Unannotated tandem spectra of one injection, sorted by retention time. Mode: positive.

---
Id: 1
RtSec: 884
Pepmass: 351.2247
mzs: [349.2007,101.0555,316.1655,105.0703,299.1854,321.1432,319.2343,91.0512,336.1728,99.0271,270.2134,154.0637,337.1454,289.0953]
intensities: [999,455,405,339,330,322,297,288,247,242,242,209,209,205]

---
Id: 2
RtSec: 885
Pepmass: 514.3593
mzs: [512.2574,283.1756,123.0695,477.2757,424.2556,485.2059,497.2885,121.0625,479.2746,136.0633,498.3156,279.1784,457.1817,295.1554]
intensities: [999,757,397,338,282,256,256,252,252,241,238,230,230,227]

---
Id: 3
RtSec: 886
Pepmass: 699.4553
mzs: [371.2299,351.2042,509.4538,369.2170,309.1923,341.2395,367.2044,370.1898,93.0670,133.0840,373.7459,289.1871,697.3414,349.1904]
intensities: [999,966,781,666,432,369,366,326,317,313,313,307,303,290]

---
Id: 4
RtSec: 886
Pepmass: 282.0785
mzs: [282.0748,109.0256,146.0609,128.0516,130.0661,118.0829,103.0527,127.0571,268.2232,110.0343,97.0034,121.0626,256.0296,147.0716]
intensities: [999,996,212,155,154,111,109,82,79,75,74,72,72,71]

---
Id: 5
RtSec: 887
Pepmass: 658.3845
mzs: [658.3790,136.0651,351.2106,469.2952,487.3050,137.0593,470.2875,656.3267,109.0973,655.3643,488.3022,317.2175,331.2090,337.2491]
intensities: [999,200,46,44,36,31,21,20,19,17,16,13,12,12]

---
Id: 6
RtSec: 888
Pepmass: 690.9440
mzs: [689.3354,351.2085,365.1742,688.4055,364.1688,655.4207,361.1768,352.2339,353.2383,307.1616,363.1763,349.1934,297.1564,350.1967]
intensities: [999,849,724,541,537,516,450,395,345,341,341,333,316,304]

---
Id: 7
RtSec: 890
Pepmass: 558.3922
mzs: [558.3881,327.2010,556.2686,385.2515,541.3519,120.0800,481.3033,319.1567,484.2916,539.3076,275.1086,542.2893,130.0310,394.2256]
intensities: [999,131,89,75,58,46,41,37,36,36,34,33,33,32]

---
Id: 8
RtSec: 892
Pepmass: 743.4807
mzs: [351.2182,741.3895,341.2294,383.3232,421.2528,293.2118,373.1814,603.5222,349.1799,367.2068,289.1957,309.2121,378.2250,311.2110]
intensities: [999,706,512,512,474,461,456,456,443,439,405,400,400,396]

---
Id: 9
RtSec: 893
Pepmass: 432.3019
mzs: [432.2993,136.0603,430.3069,279.2217,295.2154,296.2620,119.0372,414.2835,317.2196,415.2532,325.1497,274.1703,430.1595,394.1926]
intensities: [999,434,180,124,100,88,62,62,59,59,56,51,50,49]

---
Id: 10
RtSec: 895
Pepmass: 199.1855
mzs: [117.1042,100.1063,121.0320,154.0625,101.1086,97.0918,118.1095,98.1023,116.9110,45.9694]
intensities: [999,321,179,148,124,121,118,106,45,33]

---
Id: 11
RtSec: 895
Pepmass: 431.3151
mzs: [431.3106,136.0627,296.2532,429.2887,295.2224,299.1954,353.2243,261.2281,259.2047,416.2413,415.2520,95.0807,137.0480,386.1834]
intensities: [999,230,137,124,58,54,44,43,40,38,37,36,33,32]

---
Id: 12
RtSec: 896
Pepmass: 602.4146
mzs: [371.2330,600.3607,384.3428,382.3060,585.3287,261.0988,293.1402,304.0685,288.1424,469.2937,105.0592,557.3177,584.3010,306.1333]
intensities: [999,474,456,425,387,377,360,318,294,280,273,270,259,245]

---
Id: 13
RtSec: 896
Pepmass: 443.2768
mzs: [317.2048,302.1823,345.2162,287.1438,389.2617,371.2949,380.3389,397.3269,426.2947,136.0527,424.2438,441.2322,427.2951,330.2073]
intensities: [999,392,389,328,318,310,300,256,254,231,231,225,218,213]

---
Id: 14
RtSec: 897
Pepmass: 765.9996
mzs: [764.3696,355.2392,763.3929,423.2732,351.2097,363.2387,309.2095,459.2451,291.1946,381.1793,432.2607,436.1827,341.1880,358.2399]
intensities: [999,945,741,692,680,578,554,554,548,487,481,481,475,475]

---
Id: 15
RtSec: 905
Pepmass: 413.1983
mzs: [130.0644,296.1387,411.1230,284.1386,131.0639,103.0565,379.2948,286.1588,115.0537,277.1783,394.2482,411.2716,355.2528,277.0713]
intensities: [999,106,67,60,55,48,31,29,25,25,24,24,21,20]

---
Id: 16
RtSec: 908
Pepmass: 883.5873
mzs: [407.2797,424.3043,389.2675,353.2434,831.5790,830.5729,408.2822,390.2718,832.5788,354.2487,425.3088,371.2572,372.2600,814.5514]
intensities: [999,925,890,884,729,531,393,359,340,331,325,284,250,219]

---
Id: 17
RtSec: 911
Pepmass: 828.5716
mzs: [407.2787,424.3050,353.2466,389.2670,422.2885,408.2796,371.2565,425.3081,335.2373,423.2943,354.2520,813.5545,307.2400,369.2426]
intensities: [999,696,668,246,238,237,234,169,153,152,132,97,80,77]

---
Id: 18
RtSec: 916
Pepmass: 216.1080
mzs: [103.9965,105.9959,132.0292,118.0504,112.0304,170.0967,128.0415,146.0233,109.0719,97.0589,156.1129,110.0492,115.0550,107.9861]
intensities: [999,534,417,247,223,223,204,184,175,165,155,145,145,136]

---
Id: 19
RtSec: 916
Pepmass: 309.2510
mzs: [100.0731,293.2112,275.2018,307.1639,105.0661,294.2051,103.0490,121.1003,125.0135,290.1279,132.0779,93.0660,300.2035,97.0596]
intensities: [999,520,403,341,286,255,221,203,203,194,178,175,175,166]

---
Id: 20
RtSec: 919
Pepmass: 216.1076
mzs: [103.9976,105.9960,96.0537,132.0330,174.0592,104.9977,105.0568,146.0292,108.0677,110.0383,125.1274,134.0075,117.0612,138.0722]
intensities: [999,243,234,157,93,81,75,44,40,32,32,31,28,28]

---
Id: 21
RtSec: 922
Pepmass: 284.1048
mzs: [284.1062,140.0490,167.0601,141.0499,113.0350,185.0766,115.0575,168.0624,238.0951,240.2295,105.0733,282.2117,120.0444,154.0716]
intensities: [999,782,231,188,101,93,81,77,64,61,53,47,40,37]

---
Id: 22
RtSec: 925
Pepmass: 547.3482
mzs: [545.3495,547.3500,133.0819,544.3658,105.0702,423.2030,301.1487,314.1491,345.1559,531.3077,269.1732,316.1169,109.0969,490.2397]
intensities: [999,752,256,243,188,171,167,165,152,143,141,136,134,124]

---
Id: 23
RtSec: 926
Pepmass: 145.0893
mzs: [113.0305,112.0169,126.0316,112.9165]
intensities: [999,417,165,55]

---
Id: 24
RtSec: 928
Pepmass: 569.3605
mzs: [567.2561,91.0498,353.2188,283.1008,344.1341,289.1428,396.3330,95.0759,315.1421,532.2275,480.2683,407.2419,479.6711,385.1999]
intensities: [999,891,798,635,628,596,558,535,519,511,504,496,496,488]

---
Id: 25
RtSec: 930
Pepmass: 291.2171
mzs: [107.0631,105.0665,275.2006,174.0821,289.1232,277.1140,94.0312,95.0803,272.1225,158.1152,275.1120,121.1101,103.0422,149.1228]
intensities: [999,986,824,812,737,687,662,637,599,587,587,574,549,537]

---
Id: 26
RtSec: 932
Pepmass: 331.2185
mzs: [277.2208,118.0625,295.2202,278.2116,315.1840,130.0571,293.2063,107.0491,287.1859,296.1521,173.1161,301.1558,105.0625,300.1571]
intensities: [999,751,708,690,673,560,512,456,430,408,391,378,365,343]

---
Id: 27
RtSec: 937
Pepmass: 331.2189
mzs: [331.2146,277.2115,301.1768,119.0815,272.0276,272.2025,278.2183,295.2194,316.1942,293.2092,118.0692,302.1611,105.0413,315.1928]
intensities: [999,260,142,112,95,94,83,80,80,73,73,67,63,61]

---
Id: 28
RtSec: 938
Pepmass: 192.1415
mzs: [119.0492,91.0523,115.0520,120.0526,128.0610,100.0764,92.0530,103.0505,142.0668,117.0461,121.0625,155.0622,116.0556,164.0868]
intensities: [999,476,155,131,88,87,78,63,52,46,34,34,33,32]

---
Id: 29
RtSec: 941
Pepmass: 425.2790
mzs: [371.2568,353.2479,372.2630,354.2471,335.2332,373.2649,105.0686,355.2630,255.1779,311.1953,407.2574,95.0836,285.2141,336.2380]
intensities: [999,752,258,188,115,60,56,51,42,31,31,27,27,27]

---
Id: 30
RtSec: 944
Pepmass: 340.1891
mzs: [340.1868,322.1788,323.1811,294.1749,338.1624,130.0625,117.0548,279.1624,305.1842,324.1860,116.0471,331.1802,281.1415,312.0712]
intensities: [999,254,124,85,57,42,34,33,32,32,29,28,28,26]

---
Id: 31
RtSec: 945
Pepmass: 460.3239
mzs: [280.2625,442.2969,281.2585,458.1288,262.2505,333.1988,105.0611,396.2943,458.2561,107.0550,369.1962,353.2374,94.0555,397.2844]
intensities: [999,318,284,197,139,138,102,102,99,78,78,68,66,65]

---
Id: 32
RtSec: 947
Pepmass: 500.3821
mzs: [483.3503,117.0865,498.2900,464.2834,291.2073,309.2152,484.2637,118.0889,340.1219,386.1738,373.1791,289.1245,481.2058,295.1284]
intensities: [999,800,798,684,448,375,344,329,244,238,230,227,227,219]

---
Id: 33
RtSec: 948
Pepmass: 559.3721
mzs: [557.3475,543.3350,273.1884,544.2994,371.2260,323.1342,284.1792,385.2316,330.2117,542.3588,446.1822,355.2287,461.3177,411.1880]
intensities: [999,560,458,435,390,375,348,344,329,322,307,299,291,288]

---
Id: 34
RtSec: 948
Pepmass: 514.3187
mzs: [514.3132,108.0437,126.0502,389.1658,512.2685,315.1810,451.1633,462.2499,288.1343,343.2389,340.2073,261.1042,461.3166,497.3366]
intensities: [999,322,123,88,81,72,68,60,55,52,52,51,51,48]

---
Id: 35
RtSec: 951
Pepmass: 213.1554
mzs: [115.0525,116.0557,140.0462,89.0397,117.0573,139.0599,129.0888,109.1389,142.0599,108.0625,95.0837,168.0648,91.0517,169.0806]
intensities: [999,281,125,106,101,100,78,75,72,71,65,65,60,60]

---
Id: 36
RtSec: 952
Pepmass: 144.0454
mzs: [112.0213,126.0351,113.0360,114.0315,76.9748,141.1547,112.9691]
intensities: [999,431,325,250,181,125,75]

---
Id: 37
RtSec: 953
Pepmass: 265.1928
mzs: [101.0312,105.0752,122.0547,114.0400,130.0583,159.1098,190.0689,115.0676,123.0541,102.0321,97.9635,135.0966,94.0352,162.0289]
intensities: [999,304,200,190,183,161,154,150,150,147,132,132,129,122]

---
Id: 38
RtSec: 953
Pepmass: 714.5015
mzs: [353.2382,351.2229,429.2508,712.4061,98.0931,385.1746,387.1873,381.1735,424.3109,577.5102,347.1894,383.2079,386.1791,523.4658]
intensities: [999,439,346,299,296,285,232,228,228,222,220,154,154,153]

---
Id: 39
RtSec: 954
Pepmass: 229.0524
mzs: [116.0480,144.0452,95.0807,109.0960,89.0342,117.0447,105.0711,111.9808,97.0847,86.0057,100.0699,135.0695,98.0846,107.0980]
intensities: [999,409,257,158,104,95,59,58,56,52,45,45,41,41]

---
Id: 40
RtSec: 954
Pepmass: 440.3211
mzs: [438.2607,385.2978,305.1632,116.0594,403.2669,359.2246,275.1333,109.0964,374.2360,111.0546,346.1218,370.2522,300.1356,115.0776]
intensities: [999,147,119,112,110,107,106,98,95,87,85,85,82,80]

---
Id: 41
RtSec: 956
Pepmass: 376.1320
mzs: [330.1230,376.1293,331.1256,167.0589,332.1376,140.0457,374.1723,185.0694,325.1592,356.1392,361.2105,344.2036,357.1894,317.1517]
intensities: [999,730,206,71,34,29,22,21,20,15,15,14,14,13]

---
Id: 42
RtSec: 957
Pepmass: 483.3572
mzs: [335.2292,371.2600,481.3690,467.3011,449.2920,481.2177,464.2945,429.2834,353.2538,109.0559,115.0459,465.2667,452.1906,362.1703]
intensities: [999,980,850,837,719,707,695,589,583,558,453,453,447,441]

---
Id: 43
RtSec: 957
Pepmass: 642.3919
mzs: [642.3848,353.2275,640.3712,623.2651,639.3464,280.1624,328.1937,625.3500,627.3163,136.0580,124.0880,278.2192,351.2157,354.2364]
intensities: [999,479,234,197,188,179,174,154,147,135,130,123,117,117]

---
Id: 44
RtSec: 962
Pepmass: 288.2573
mzs: [106.0826,107.0893,273.1559,271.1692,105.0617,262.1307,88.0660,97.0581,91.0489,95.0802,132.0358,109.0712,118.9823,121.1136]
intensities: [999,262,191,176,147,122,110,110,105,105,105,103,103,98]

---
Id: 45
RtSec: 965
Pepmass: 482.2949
mzs: [464.2881,465.2801,398.3370,266.0983,282.2668,431.3078,480.2408,273.1950,105.0674,479.2792,332.1978,369.1941,285.1537,311.1924]
intensities: [999,503,458,324,311,270,265,262,241,204,198,190,185,166]

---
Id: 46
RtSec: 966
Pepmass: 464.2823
mzs: [372.1150,446.2838,352.1450,462.2897,339.2589,336.1106,361.1314,445.3018,411.0813,119.0871,407.1710,133.1026,278.1128,362.1331]
intensities: [999,901,753,753,718,661,605,605,577,556,513,507,478,478]

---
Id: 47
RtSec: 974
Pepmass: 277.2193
mzs: [105.0695,145.0943,91.0504,108.0831,94.0792,95.0774,107.0673,121.1068,259.1884,98.9993,170.0595,250.9690,109.0690,115.0577]
intensities: [999,668,656,518,443,412,375,375,281,262,262,250,244,244]

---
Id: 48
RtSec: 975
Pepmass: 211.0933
mzs: [115.0537,140.0499,116.0558,169.0765,141.0552,142.0634,139.0546,168.0680,113.0370,167.0618,114.0398,193.0749,166.0568,117.0599]
intensities: [999,239,149,80,70,70,63,50,38,25,24,18,16,16]

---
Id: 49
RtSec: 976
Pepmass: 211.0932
mzs: [115.0535,140.0493,116.0545,169.0767,141.0552,168.0678,139.0540,142.0628,211.0920,113.0382,167.0631,193.0782,114.0417,117.0566]
intensities: [999,275,142,109,67,63,61,53,43,36,34,24,24,23]

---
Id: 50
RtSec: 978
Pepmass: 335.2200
mzs: [333.2059,301.1864,319.1681,332.2165,281.1025,317.2141,118.0583,320.1640,302.1485,107.0790,273.2331,261.2538,274.1912,156.1316]
intensities: [999,812,500,494,460,454,443,409,386,375,375,335,329,324]

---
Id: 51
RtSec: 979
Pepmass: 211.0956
mzs: [115.0541,140.0494,169.0769,116.0547,141.0550,168.0687,142.0626,139.0532,167.0612,211.0934,113.0372,114.0399,193.0794,166.0624]
intensities: [999,369,163,143,97,83,75,67,62,60,35,34,32,28]

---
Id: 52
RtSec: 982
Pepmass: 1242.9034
mzs: [373.2737,834.6055,374.2769,426.3223,817.5779,835.6106,818.5896,391.2845,355.2628,431.2769,839.5580,836.6177,375.2777,427.3252]
intensities: [999,353,258,203,202,199,138,100,94,79,60,57,42,42]

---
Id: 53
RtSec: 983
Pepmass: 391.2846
mzs: [355.2632,373.2768,356.2664,105.0688,374.2696,337.2437,375.2803,319.2377,119.0813,109.0973,133.1012,107.0782,353.2548,95.0803]
intensities: [999,552,258,158,110,55,45,42,37,34,29,27,26,26]

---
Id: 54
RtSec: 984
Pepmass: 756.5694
mzs: [313.2366,295.2288,314.2383,353.2289,351.2121,373.2715,277.2171,426.3238,296.2332,293.2099,355.2653,349.1965,374.2748,391.2832]
intensities: [999,325,235,175,115,93,90,88,86,57,56,55,48,42]

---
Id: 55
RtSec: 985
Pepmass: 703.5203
mzs: [373.2737,277.2155,295.2258,355.2622,374.2732,353.2271,296.2295,278.2223,375.2187,356.2635,357.2013,391.2736,107.0836,313.2315]
intensities: [999,664,624,352,274,180,151,132,94,86,75,61,56,56]

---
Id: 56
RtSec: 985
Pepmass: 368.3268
mzs: [368.3269,130.1560,353.2104,105.0720,350.2540,315.1877,117.0582,109.0876,288.2116,338.2276,333.2120,289.1588,355.2171,331.2014]
intensities: [999,53,44,31,21,20,18,17,16,16,16,14,14,14]

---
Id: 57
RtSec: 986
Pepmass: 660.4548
mzs: [353.2286,351.2077,313.2319,349.1928,295.2228,658.3570,335.2118,331.1932,333.1921,347.1982,348.1318,527.3285,336.2109,293.1924]
intensities: [999,577,427,318,274,154,150,148,147,119,99,98,95,89]

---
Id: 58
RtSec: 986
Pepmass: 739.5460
mzs: [426.3209,355.2631,373.2731,427.3224,295.2246,356.2659,374.2789,277.2140,391.2835,428.3261,330.2618,335.2188,296.2307,337.2513]
intensities: [999,878,536,334,315,278,163,148,110,67,55,54,53,51]

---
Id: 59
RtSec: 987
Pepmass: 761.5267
mzs: [353.2288,354.2309,351.2138,426.3170,355.2436,352.2178,335.2166,356.2661,373.2764,314.2425,313.2400,336.2213,315.2424,427.3207]
intensities: [999,168,126,43,39,33,32,29,29,28,19,14,14,12]

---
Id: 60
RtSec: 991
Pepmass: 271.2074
mzs: [156.1418,130.0573,163.1348,257.0976,91.0481,105.0718,122.1014]
intensities: [999,626,533,453,426,426,413]

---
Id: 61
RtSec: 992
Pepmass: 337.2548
mzs: [335.2514,321.2510,293.2263,312.7144,128.0705,319.1868,300.1353,158.0988,288.1223,299.2450,301.1880,320.2515,335.3562,283.1859]
intensities: [999,583,571,547,500,500,416,381,321,321,274,262,238,226]

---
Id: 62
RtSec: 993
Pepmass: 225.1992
mzs: [100.1096,143.1223,101.1138,91.0492,103.0423,225.2000,119.0895,103.9110,137.1156]
intensities: [999,180,130,67,41,34,24,20,12]

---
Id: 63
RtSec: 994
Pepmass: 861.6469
mzs: [454.3512,382.3201,400.3275,381.3159,399.3214,418.3382,455.3538,363.3029,417.3417,364.3066,355.2614,373.2719,383.3254,356.2681]
intensities: [999,622,621,542,480,406,375,363,345,339,315,209,191,189]

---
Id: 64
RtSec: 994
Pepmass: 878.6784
mzs: [382.3177,862.6371,863.6440,381.3132,470.3777,471.3881,355.2624,363.3045,472.3893,418.3394,383.3290,400.3226,454.3526,364.3052]
intensities: [999,897,605,598,563,495,368,364,363,326,302,302,243,227]

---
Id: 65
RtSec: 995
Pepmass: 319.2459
mzs: [120.0343,123.0108,302.1742,274.1340,174.1259,247.2353,285.1374,301.1779,307.1354,304.1791,317.1858,182.0900,115.0463,263.0974]
intensities: [999,749,702,640,609,578,578,578,562,546,546,515,500,500]

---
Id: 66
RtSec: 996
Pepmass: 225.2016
mzs: [100.1095,143.1173,101.1123,225.1996,144.1205]
intensities: [999,162,104,51,15]

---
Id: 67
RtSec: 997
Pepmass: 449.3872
mzs: [143.1174,100.1088,225.2056,144.1191,226.2059,101.1123]
intensities: [999,769,308,88,61,52]

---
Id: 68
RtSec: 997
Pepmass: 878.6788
mzs: [863.6448,471.3857,381.3128,382.3205,862.6459,356.2694,470.3856,472.3852,418.3383,355.2639,364.3078,400.3253,399.3226,417.3326]
intensities: [999,883,719,677,662,523,488,474,460,457,408,379,377,346]

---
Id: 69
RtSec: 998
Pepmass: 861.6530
mzs: [381.3155,382.3122,400.3272,417.3375,399.3212,418.3434,364.3051,363.3076,454.3521,355.2640,365.3093,356.2626,383.3223,826.6267]
intensities: [999,713,695,683,645,643,467,460,325,324,227,211,208,198]

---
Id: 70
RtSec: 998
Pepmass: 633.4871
mzs: [100.1107,631.4128,225.1951,355.2668,143.1132,373.2677,577.3636,226.2033,595.3851,412.3461,613.3920,578.4000,385.2249,105.0610]
intensities: [999,641,340,148,127,72,70,58,54,48,47,46,41,38]

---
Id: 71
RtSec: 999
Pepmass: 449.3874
mzs: [143.1176,100.1093,225.2041,144.1214,101.1137,226.2053,227.1952]
intensities: [999,929,259,87,69,60,11]

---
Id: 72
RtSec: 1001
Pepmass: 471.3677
mzs: [381.3150,399.3231,382.3124,417.3315,356.2633,400.3313,418.3414,109.1029,363.3098,355.2651,105.0710,271.1991,431.2688,455.3156]
intensities: [999,629,591,364,251,249,244,238,223,159,129,120,120,102]

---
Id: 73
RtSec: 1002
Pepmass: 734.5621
mzs: [426.3206,355.2617,373.2725,427.3253,356.2649,717.5302,718.5302,374.2791,326.2709,291.1939,391.2776,273.2118,255.2086,311.2203]
intensities: [999,906,509,173,168,156,99,94,86,71,66,65,62,56]

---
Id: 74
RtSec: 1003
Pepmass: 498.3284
mzs: [110.0608,111.0586,496.2685,373.2192,451.2510,115.0727,109.0980,411.3292,443.2370,496.8188,297.1003,324.2045,309.2168,429.3331]
intensities: [999,119,111,94,74,69,61,60,58,52,49,49,46,44]

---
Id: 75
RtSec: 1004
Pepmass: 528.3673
mzs: [474.3348,315.1845,475.3346,492.3485,121.0667,493.3525,316.1840,526.2239,528.3633,299.1592,105.0629,307.1766,378.2465,510.3673]
intensities: [999,805,383,354,212,178,147,128,122,106,91,91,85,85]

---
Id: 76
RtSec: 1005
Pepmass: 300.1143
mzs: [300.1154,272.1180,270.1051,271.1059,284.1672,273.1196,298.0967,256.0960,298.2561,111.0705,255.0874,282.1035,266.1483,274.1339]
intensities: [999,590,257,122,121,103,90,76,54,38,36,26,25,25]

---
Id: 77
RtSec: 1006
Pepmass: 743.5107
mzs: [431.2757,335.2183,336.2225,432.2815,355.2592,434.2608,356.2656,373.2776,333.2073,427.3290,429.2606,337.2255,374.2720,317.2046]
intensities: [999,770,204,188,120,114,96,94,93,72,63,61,60,59]

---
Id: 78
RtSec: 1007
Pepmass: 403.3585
mzs: [298.2743,299.2729,254.2411,305.2165,95.0847,369.2557,275.1982,401.2467,110.0548,372.2163,400.1400,107.0827,387.2398,367.2114]
intensities: [999,178,51,39,36,31,29,27,25,23,23,23,23,23]

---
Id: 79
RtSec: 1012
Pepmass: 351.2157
mzs: [351.2124,333.1966,349.1885,279.2285,305.1321,335.2339,278.2204,259.1271,271.1511,276.1069,296.2168,269.1955,327.2092,334.1837]
intensities: [999,43,38,30,29,27,22,21,20,19,19,19,19,19]

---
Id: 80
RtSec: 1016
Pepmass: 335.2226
mzs: [333.2027,317.2004,305.1200,301.1870,319.2336,261.1491,91.0496,326.1367,143.0969,278.1745,98.9846,145.1046,255.1948,260.1400]
intensities: [999,409,307,287,279,272,241,241,227,203,199,199,196,196]

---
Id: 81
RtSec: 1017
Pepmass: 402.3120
mzs: [402.3087,369.2448,130.1609,388.1040,373.0894,103.0516,298.2815,320.2317,110.0584,373.1997,400.2386,108.0447,289.2136,120.0794]
intensities: [999,42,39,36,34,30,26,22,22,19,19,18,17,17]

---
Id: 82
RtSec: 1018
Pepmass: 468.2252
mzs: [414.2992,266.1288,294.1208,415.3003,432.3103,466.3002,399.3232,355.2636,417.3310,105.0670,433.3165,373.2692,295.1219,393.2005]
intensities: [999,543,389,266,191,163,144,104,95,82,77,76,72,69]

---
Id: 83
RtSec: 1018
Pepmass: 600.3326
mzs: [600.3330,347.2444,598.3408,174.1297,583.2936,351.1962,582.3755,581.3127,584.2979,145.0928,317.2099,392.2874,344.1727,131.0705]
intensities: [999,627,344,312,219,212,185,178,167,153,153,153,150,142]

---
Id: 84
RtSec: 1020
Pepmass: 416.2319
mzs: [416.2323,339.1847,386.1998,354.2090,353.1988,384.2077,340.1874,355.2103,387.1982,324.1568,338.1762,107.0789,136.0591,385.2027]
intensities: [999,296,177,164,142,72,70,56,49,43,37,24,22,20]

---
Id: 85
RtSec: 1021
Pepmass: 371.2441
mzs: [371.2476,355.2619,341.2017,326.1743,342.2021,356.2415,119.0848,369.2397,158.0929,91.0483,107.0864,339.1935,328.1782,337.2598]
intensities: [999,306,114,46,41,31,27,27,21,19,18,17,16,15]

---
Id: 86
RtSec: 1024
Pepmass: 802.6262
mzs: [410.3262,357.2774,411.3281,358.2825,392.3154,375.2878,373.2752,393.3137,351.2014,356.2694,355.2541,475.3438,413.2673,374.2660]
intensities: [999,936,443,396,107,104,103,85,85,85,67,59,56,55]

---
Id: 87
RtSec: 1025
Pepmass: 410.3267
mzs: [377.2221,357.2774,356.2936,339.2653,378.2330,358.2847,107.0831,132.0854,355.2688,105.0673,109.1034,347.1816,321.2559,103.0533]
intensities: [999,613,574,271,270,164,125,110,109,103,82,66,65,64]

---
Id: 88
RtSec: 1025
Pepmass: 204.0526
mzs: [120.0458,92.0464,91.0498,117.0557,103.0586,107.0451,106.0620,115.0698,120.1503,111.0535,114.0972,119.0816,144.0828,110.0454]
intensities: [999,252,239,172,100,91,85,82,82,76,76,76,76,65]

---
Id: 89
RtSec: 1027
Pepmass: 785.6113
mzs: [357.2909,375.3066,356.2911,374.3078,358.2857,475.3254,378.2331,335.2233,458.2128,322.2585,397.2571,333.2103,351.2115,427.3508]
intensities: [999,520,485,400,340,320,181,165,162,149,148,143,140,138]

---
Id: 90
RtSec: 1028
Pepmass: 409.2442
mzs: [356.2943,357.2988,377.2193,339.2677,374.3025,105.0694,321.2461,91.0487,95.0826,340.2640,378.2191,100.0727,107.0879,407.2234]
intensities: [999,314,258,229,127,80,71,63,58,56,54,50,47,46]

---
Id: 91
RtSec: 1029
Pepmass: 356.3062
mzs: [339.2640,105.0675,321.2500,340.2829,107.0826,115.0534,121.0933,293.2110,340.1079,322.2462,301.2239,118.0644,109.0700,130.0561]
intensities: [999,849,604,399,355,351,351,328,324,268,257,241,237,233]

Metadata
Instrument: micrOTOF-Q II
Preparation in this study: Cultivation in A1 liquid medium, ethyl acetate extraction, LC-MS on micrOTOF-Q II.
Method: micrOTOF-Q II
Extract: ethyl acetate
Material: bacterial culture extract
Medium: A1 liquid medium
Run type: medium control
Dataset: Marine Bacteria from Sao / Brazil
